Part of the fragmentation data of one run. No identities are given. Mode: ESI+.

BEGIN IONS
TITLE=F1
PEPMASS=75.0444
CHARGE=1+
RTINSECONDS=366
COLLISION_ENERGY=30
56.9654 1
57.0341 14
58.0293 3
58.0373 1
58.0657 1
75.0445 100
END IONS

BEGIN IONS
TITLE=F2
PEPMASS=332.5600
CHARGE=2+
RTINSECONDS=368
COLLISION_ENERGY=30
84.0447 2
97.0285 14
123.0550 100
124.0585 6
136.0613 72
137.0661 3
142.0315 3
232.0817 6
348.0688 6
428.0345 15
429.0372 2
END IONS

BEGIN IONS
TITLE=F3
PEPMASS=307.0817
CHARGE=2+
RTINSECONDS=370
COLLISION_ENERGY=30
76.0218 5
76.0397 27
84.0447 96
102.0551 5
130.0494 100
131.0445 6
162.0212 7
177.0319 25
179.0477 16
211.0192 8
231.0424 31
235.0199 16
243.0424 9
257.0750 9
275.5653 9
307.0819 5
355.0722 22
409.0826 6
END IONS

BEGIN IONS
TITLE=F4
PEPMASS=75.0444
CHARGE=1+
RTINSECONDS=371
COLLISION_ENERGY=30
55.0549 1
56.9654 1
57.0341 13
58.0293 3
58.0374 1
58.0658 1
75.0445 100
END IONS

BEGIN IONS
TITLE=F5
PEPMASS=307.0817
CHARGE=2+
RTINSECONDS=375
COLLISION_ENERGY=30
76.0219 6
76.0397 26
84.0447 92
130.0495 100
131.0447 8
162.0211 6
177.0321 25
179.0479 19
209.0035 5
211.0195 6
231.0424 30
235.0194 16
243.0424 11
257.0756 10
275.5651 7
298.5678 6
307.0816 5
355.0723 23
END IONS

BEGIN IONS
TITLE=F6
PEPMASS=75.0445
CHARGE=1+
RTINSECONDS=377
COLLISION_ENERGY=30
55.0548 1
56.9653 1
57.0341 13
58.0293 3
58.0656 1
75.0445 100
END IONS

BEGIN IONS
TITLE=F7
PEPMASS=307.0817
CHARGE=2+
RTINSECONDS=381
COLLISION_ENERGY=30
76.0397 25
84.0447 95
130.0495 100
131.0446 7
140.0153 5
162.0211 5
177.0321 25
179.0477 16
199.0705 5
209.0040 5
211.0199 5
231.0423 32
235.0191 16
243.0423 10
257.0759 9
275.5660 9
298.5685 5
355.0720 22
END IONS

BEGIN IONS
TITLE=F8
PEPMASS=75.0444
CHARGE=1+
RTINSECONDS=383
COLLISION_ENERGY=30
56.9654 1
57.0341 12
58.0293 3
58.0657 1
75.0445 100
END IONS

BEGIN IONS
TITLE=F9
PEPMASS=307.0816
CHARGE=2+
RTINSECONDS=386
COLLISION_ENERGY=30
76.0219 5
76.0397 26
84.0447 96
130.0495 100
131.0447 6
142.0493 5
162.0213 7
177.0321 26
179.0479 17
209.0036 6
211.0194 6
231.0424 31
235.0196 15
243.0424 12
257.0758 8
275.5663 9
307.0811 6
355.0722 24
END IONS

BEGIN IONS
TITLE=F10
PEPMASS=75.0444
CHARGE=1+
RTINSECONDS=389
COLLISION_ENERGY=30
56.9654 1
57.0341 9
58.0293 1
58.0657 1
69.1035 1
75.0445 100
END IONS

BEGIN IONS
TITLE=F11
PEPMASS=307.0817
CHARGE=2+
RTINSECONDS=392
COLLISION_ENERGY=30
76.0397 24
84.0447 99
130.0495 100
131.0446 7
142.0493 5
162.0214 7
177.0321 24
179.0477 17
199.0701 5
209.0040 5
211.0193 5
231.0424 33
235.0196 17
243.0426 10
257.0760 9
267.0521 5
275.5656 9
355.0722 24
END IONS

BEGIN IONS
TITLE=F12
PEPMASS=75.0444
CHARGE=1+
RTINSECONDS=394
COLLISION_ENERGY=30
56.9653 2
57.0341 15
58.0293 3
58.0657 1
69.1485 1
75.0444 100
END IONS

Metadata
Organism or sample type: Homo sapiens
Strain: RKO
Treatment: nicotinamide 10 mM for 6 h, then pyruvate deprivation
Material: colorectal cancer cells
Method: positive mode, HSS T3 reversed phase
Time: 72 h pyruvate deprivation
Run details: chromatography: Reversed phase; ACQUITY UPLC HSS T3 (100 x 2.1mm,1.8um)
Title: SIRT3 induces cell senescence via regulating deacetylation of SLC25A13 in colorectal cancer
